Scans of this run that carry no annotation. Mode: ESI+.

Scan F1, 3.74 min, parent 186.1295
(93.039, 10);(107.052, 5);(127.095, 24);(143.999, 12);(144.073, 6);(145.104, 8);(146.103, 7);(163.115, 100);(179.034, 8);(181.125, 38);(181.955, 8);(182.116, 8);(186.131, 65)

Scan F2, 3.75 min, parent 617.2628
(89.059, 10);(137.053, 13);(178.108, 8);(212.918, 10);(227.933, 9);(242.842, 8);(247.112, 9);(247.929, 11);(255.060, 14);(270.993, 8);(290.976, 11);(319.164, 8);(335.086, 8);(359.239, 8);(463.852, 9);(601.294, 10);(614.229, 9);(617.255, 100)

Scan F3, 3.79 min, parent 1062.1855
(143.041, 20);(197.077, 24);(231.058, 18);(292.127, 25);(335.056, 21);(433.109, 20);(489.032, 21);(505.867, 25);(509.149, 17);(513.154, 15);(516.988, 14);(623.987, 15);(631.157, 18);(644.021, 100);(648.198, 14);(712.883, 21);(824.330, 17);(868.977, 15)

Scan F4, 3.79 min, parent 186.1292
(79.022, 4);(119.035, 5);(121.070, 5);(126.084, 5);(140.990, 5);(145.102, 17);(147.084, 9);(161.103, 7);(163.086, 5);(163.114, 100);(164.116, 10);(169.091, 5);(181.124, 34);(182.125, 4);(186.131, 69)

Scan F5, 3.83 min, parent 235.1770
(86.096, 26);(107.087, 5);(125.029, 5);(134.016, 8);(163.018, 5);(217.108, 9);(229.988, 6);(235.178, 100)

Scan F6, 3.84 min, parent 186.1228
(77.008, 4);(79.019, 8);(93.036, 7);(99.061, 5);(107.050, 4);(127.091, 10);(135.087, 6);(145.105, 11);(163.114, 100);(164.117, 10);(175.950, 4);(177.023, 7);(181.010, 6);(181.041, 2);(181.124, 28);(181.957, 9);(182.124, 11)

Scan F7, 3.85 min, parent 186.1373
(93.037, 3);(116.000, 4);(125.032, 4);(143.082, 5);(145.104, 6);(147.081, 3);(153.957, 4);(163.113, 100);(164.115, 11);(181.126, 25);(181.953, 3);(182.123, 5)

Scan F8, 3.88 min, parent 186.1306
(75.026, 11);(87.027, 3);(102.969, 8);(121.063, 7);(127.094, 8);(145.103, 33);(163.113, 98);(163.963, 12);(164.073, 11);(164.117, 17);(167.046, 11);(181.121, 27);(182.121, 17);(186.128, 100)

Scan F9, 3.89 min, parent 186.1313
(77.020, 5);(93.035, 11);(107.047, 6);(114.028, 9);(117.077, 8);(127.091, 15);(143.993, 5);(145.102, 11);(156.016, 8);(162.969, 4);(163.115, 100);(164.116, 22);(164.189, 3);(165.117, 8);(181.125, 52);(182.122, 15);(186.129, 84)

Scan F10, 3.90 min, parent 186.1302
(89.042, 14);(127.093, 16);(128.097, 6);(145.102, 11);(146.099, 6);(159.010, 4);(163.114, 100);(163.939, 2);(164.118, 15);(168.066, 4);(169.943, 2);(181.126, 31);(182.037, 4);(182.126, 7);(183.126, 6);(186.132, 65)

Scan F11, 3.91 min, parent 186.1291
(75.028, 5);(99.058, 3);(114.955, 5);(121.067, 4);(127.071, 2);(127.096, 5);(145.104, 18);(153.092, 3);(163.115, 90);(163.959, 3);(164.122, 9);(165.120, 4);(169.203, 4);(170.053, 4);(181.125, 39);(181.942, 3);(182.123, 3);(186.131, 100)

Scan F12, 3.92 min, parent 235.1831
(86.096, 24);(206.975, 5);(216.961, 13);(235.182, 100)

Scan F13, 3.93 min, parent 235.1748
(86.096, 100);(122.035, 18);(179.215, 11);(193.119, 6)

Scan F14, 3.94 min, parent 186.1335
(83.086, 5);(99.061, 6);(103.052, 3);(127.095, 8);(128.956, 8);(140.032, 3);(145.106, 4);(146.100, 5);(159.969, 4);(163.114, 100);(164.116, 12);(181.126, 44);(181.950, 5);(186.130, 79)

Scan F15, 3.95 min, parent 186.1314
(79.021, 3);(83.087, 4);(90.044, 3);(99.060, 3);(107.052, 4);(111.047, 7);(119.972, 3);(127.093, 4);(135.079, 3);(139.109, 4);(145.103, 12);(163.114, 100);(164.111, 14);(181.123, 38);(182.118, 7);(186.129, 70)

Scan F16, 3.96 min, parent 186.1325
(125.029, 7);(127.090, 8);(143.094, 8);(145.102, 18);(163.114, 78);(163.186, 3);(164.116, 10);(181.124, 31);(182.121, 10);(186.131, 100)

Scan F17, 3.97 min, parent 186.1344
(77.043, 3);(93.038, 9);(103.056, 8);(119.976, 7);(121.072, 11);(127.095, 25);(130.046, 9);(135.082, 12);(145.110, 15);(145.134, 2);(163.116, 100);(164.115, 12);(173.039, 4);(177.022, 7);(181.124, 29);(182.128, 12)

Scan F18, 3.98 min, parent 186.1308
(75.027, 3);(79.022, 4);(93.040, 3);(95.019, 2);(99.062, 3);(109.106, 3);(127.090, 6);(128.105, 3);(135.954, 3);(145.105, 10);(161.104, 2);(163.115, 100);(164.118, 8);(165.119, 4);(180.017, 4);(181.126, 37);(182.121, 7);(186.131, 76)

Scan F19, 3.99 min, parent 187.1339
(78.004, 2);(102.966, 3);(127.093, 20);(135.086, 3);(142.115, 3);(145.104, 4);(146.106, 4);(147.099, 3);(163.114, 100);(164.117, 11);(173.091, 2);(181.124, 27);(181.955, 3);(182.130, 6)

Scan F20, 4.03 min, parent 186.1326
(75.025, 5);(79.018, 3);(93.040, 3);(95.016, 8);(107.056, 3);(121.068, 7);(127.096, 6);(145.105, 5);(163.115, 100);(164.117, 17);(165.116, 3);(173.051, 4);(176.026, 3);(181.124, 30);(182.132, 8);(183.129, 2);(186.130, 85)

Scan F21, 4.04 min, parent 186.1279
(103.058, 2);(107.054, 10);(122.065, 5);(127.091, 10);(128.098, 6);(145.109, 9);(146.107, 5);(162.008, 2);(163.115, 96);(163.211, 2);(164.117, 9);(181.125, 33);(186.131, 100)

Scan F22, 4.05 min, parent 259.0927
(123.121, 35);(169.032, 25);(196.973, 5);(202.834, 7);(212.989, 6);(215.031, 17);(216.078, 18);(220.182, 21);(233.002, 33);(241.033, 15);(259.097, 100)

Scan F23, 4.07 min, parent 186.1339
(97.989, 5);(127.093, 13);(145.107, 17);(163.115, 100);(164.120, 20);(181.124, 37);(182.126, 14);(183.135, 7);(186.131, 70)

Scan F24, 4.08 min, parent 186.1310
(97.062, 3);(99.060, 3);(121.070, 3);(127.094, 3);(142.967, 3);(143.087, 2);(145.100, 4);(153.957, 3);(162.967, 3);(163.113, 100);(164.118, 11);(165.117, 7);(181.125, 23);(181.953, 2);(182.124, 3);(183.128, 2);(186.130, 64)

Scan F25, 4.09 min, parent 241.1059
(163.071, 22);(172.997, 49);(208.864, 100);(220.989, 62);(236.055, 67)

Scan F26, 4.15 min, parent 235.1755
(86.096, 19);(209.047, 5);(235.178, 100)

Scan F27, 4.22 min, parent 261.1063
(151.148, 23);(155.114, 17);(196.922, 14);(201.090, 7);(241.068, 15);(242.219, 8);(243.153, 17);(261.107, 100)

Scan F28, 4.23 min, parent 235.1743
(86.099, 100);(87.099, 94);(125.032, 59);(171.029, 59);(205.123, 48);(210.956, 62)

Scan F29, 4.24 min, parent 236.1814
(86.097, 100);(103.050, 19);(191.027, 19);(219.055, 8);(236.181, 65)

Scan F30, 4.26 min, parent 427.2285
(105.071, 27);(192.027, 16);(197.045, 18);(211.093, 9);(235.094, 8);(250.931, 16);(319.867, 11);(360.235, 8);(425.130, 18);(425.253, 15);(427.232, 100)

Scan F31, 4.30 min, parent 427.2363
(100.042, 48);(143.031, 49);(163.113, 100);(165.046, 70);(171.100, 73);(179.070, 63);(190.951, 52);(210.084, 52);(227.109, 62);(232.033, 60);(239.084, 69);(284.029, 44);(351.183, 58);(353.200, 64);(381.247, 74);(386.913, 47);(425.240, 63);(425.292, 59)

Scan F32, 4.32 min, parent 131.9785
(86.096, 100)

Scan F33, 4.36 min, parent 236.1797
(86.101, 53);(98.987, 27);(101.053, 20);(122.056, 27);(136.007, 9);(207.105, 36);(218.159, 43);(233.858, 21);(236.183, 100)

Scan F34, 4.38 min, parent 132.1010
(86.093, 14);(132.101, 100)

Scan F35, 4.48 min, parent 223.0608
(164.943, 12);(190.983, 19);(199.991, 28);(207.031, 22);(216.966, 11);(219.021, 17);(223.065, 100)

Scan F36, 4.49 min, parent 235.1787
(86.095, 19);(87.094, 13);(147.068, 6);(174.067, 5);(210.961, 7);(235.178, 100)

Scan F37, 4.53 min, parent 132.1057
(86.096, 19);(86.504, 4);(132.103, 100)

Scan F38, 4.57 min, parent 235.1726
(86.100, 77);(159.092, 100);(213.096, 23)

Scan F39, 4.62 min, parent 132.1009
(86.096, 23);(100.953, 5);(132.099, 100)

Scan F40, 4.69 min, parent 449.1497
(159.112, 18);(193.036, 25);(220.097, 5);(241.151, 44);(245.144, 19);(259.157, 14);(267.158, 23);(323.139, 26);(337.029, 44);(338.018, 11);(349.973, 40);(387.240, 25);(392.197, 14);(393.091, 100);(425.204, 23);(447.232, 15);(447.292, 14);(449.147, 43)

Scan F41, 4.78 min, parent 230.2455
(109.105, 27);(189.932, 16);(206.033, 17);(230.245, 100)

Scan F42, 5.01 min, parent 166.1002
(120.084, 36);(121.081, 15);(125.983, 4);(143.996, 39);(162.012, 26);(166.097, 100)

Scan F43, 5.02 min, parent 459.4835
(109.073, 4);(182.983, 4);(194.984, 4);(219.010, 4);(220.864, 4);(230.247, 100);(231.251, 20);(306.209, 4);(313.116, 2);(348.143, 3);(367.262, 3);(411.214, 4);(412.161, 5);(418.963, 4);(438.287, 2);(439.047, 6);(457.110, 4);(459.487, 21)

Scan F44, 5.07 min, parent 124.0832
(123.090, 19);(124.038, 62);(124.086, 100)

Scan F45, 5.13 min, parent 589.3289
(85.065, 21);(124.085, 15);(183.028, 14);(213.110, 30);(227.126, 82);(246.142, 20);(323.179, 19);(384.224, 16);(397.248, 14);(401.216, 100);(402.215, 18);(415.228, 74);(416.230, 29);(493.101, 15);(553.302, 27);(553.337, 14);(554.305, 17);(571.311, 59)

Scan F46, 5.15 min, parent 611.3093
(89.057, 20);(181.114, 10);(223.136, 16);(223.167, 13);(251.122, 12);(255.063, 12);(276.113, 6);(363.826, 15);(423.193, 10);(424.207, 9);(439.219, 11);(483.287, 7);(489.009, 8);(499.257, 9);(517.009, 13);(605.009, 19);(608.391, 13);(611.303, 100)

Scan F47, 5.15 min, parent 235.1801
(86.096, 29);(119.051, 12);(211.013, 4);(211.982, 11);(217.099, 11);(217.116, 11);(235.184, 100)

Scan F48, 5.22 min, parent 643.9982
(141.089, 50);(246.938, 62);(283.169, 100);(288.075, 51);(327.199, 43);(330.921, 53);(343.051, 19);(366.980, 40);(497.067, 52);(501.036, 17);(503.179, 62);(529.841, 24);(553.290, 30);(588.036, 58);(641.356, 49)

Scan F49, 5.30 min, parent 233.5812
(125.030, 100);(163.036, 90);(177.075, 74);(192.940, 71);(207.058, 45);(215.123, 89);(232.071, 86)

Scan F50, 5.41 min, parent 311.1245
(165.091, 7);(191.108, 13);(276.167, 7);(287.053, 6);(293.169, 3);(294.280, 6);(303.188, 6);(308.164, 2);(309.143, 9);(309.205, 3);(311.124, 100)

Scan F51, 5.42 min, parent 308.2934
(122.949, 64);(206.996, 58);(217.082, 80);(225.216, 53);(231.047, 77);(244.951, 18);(261.869, 82);(263.090, 65);(267.102, 50);(274.129, 68);(290.235, 77);(305.053, 100)

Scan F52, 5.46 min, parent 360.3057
(132.095, 12);(193.080, 13);(230.876, 6);(255.227, 37);(256.226, 16);(267.278, 14);(280.205, 12);(287.033, 12);(293.939, 17);(321.327, 9);(339.198, 12);(341.300, 8);(343.247, 8);(356.020, 5);(360.309, 100)

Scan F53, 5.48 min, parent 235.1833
(86.093, 26);(119.053, 11);(125.030, 9);(176.067, 9);(191.009, 7);(229.991, 6);(235.180, 100)

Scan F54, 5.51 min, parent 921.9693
(232.922, 15);(247.933, 21);(250.914, 21);(321.932, 28);(433.942, 21);(451.960, 17);(453.950, 24);(454.932, 27);(543.965, 14);(545.957, 29);(565.964, 35);(657.965, 16);(675.971, 17);(677.969, 89);(678.967, 17);(789.987, 100);(790.995, 32);(807.980, 14)

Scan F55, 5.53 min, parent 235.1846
(86.095, 100);(87.104, 54);(119.058, 90);(159.946, 59);(160.002, 20);(177.099, 53);(194.135, 20);(213.004, 51)

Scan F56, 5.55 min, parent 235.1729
(86.096, 100);(90.974, 37);(125.985, 15);(155.070, 40);(223.062, 23)

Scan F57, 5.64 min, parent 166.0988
(124.165, 22);(125.029, 9);(162.010, 19);(166.099, 100)

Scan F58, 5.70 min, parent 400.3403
(83.083, 7);(111.079, 5);(121.105, 8);(198.082, 5);(199.166, 6);(208.120, 5);(211.094, 5);(252.156, 5);(281.249, 60);(282.250, 24);(283.234, 7);(296.295, 15);(297.301, 7);(298.301, 3);(359.145, 3);(383.284, 8);(385.256, 6);(400.337, 100)

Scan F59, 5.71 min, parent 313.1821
(91.056, 22);(160.114, 17);(171.010, 16);(211.121, 12);(211.235, 10);(213.120, 10);(245.061, 11);(277.221, 11);(293.216, 12);(296.297, 100);(298.241, 14);(306.901, 9);(311.103, 16);(311.184, 10)

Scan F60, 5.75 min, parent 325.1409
(147.086, 9);(209.109, 10);(279.056, 8);(285.275, 26);(293.281, 12);(303.281, 15);(307.223, 16);(325.138, 100)

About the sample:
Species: Homo sapiens
Instrument: maXis
Preparation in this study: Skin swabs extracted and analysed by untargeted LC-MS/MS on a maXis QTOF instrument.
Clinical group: healthy
Material: skin swab
Study: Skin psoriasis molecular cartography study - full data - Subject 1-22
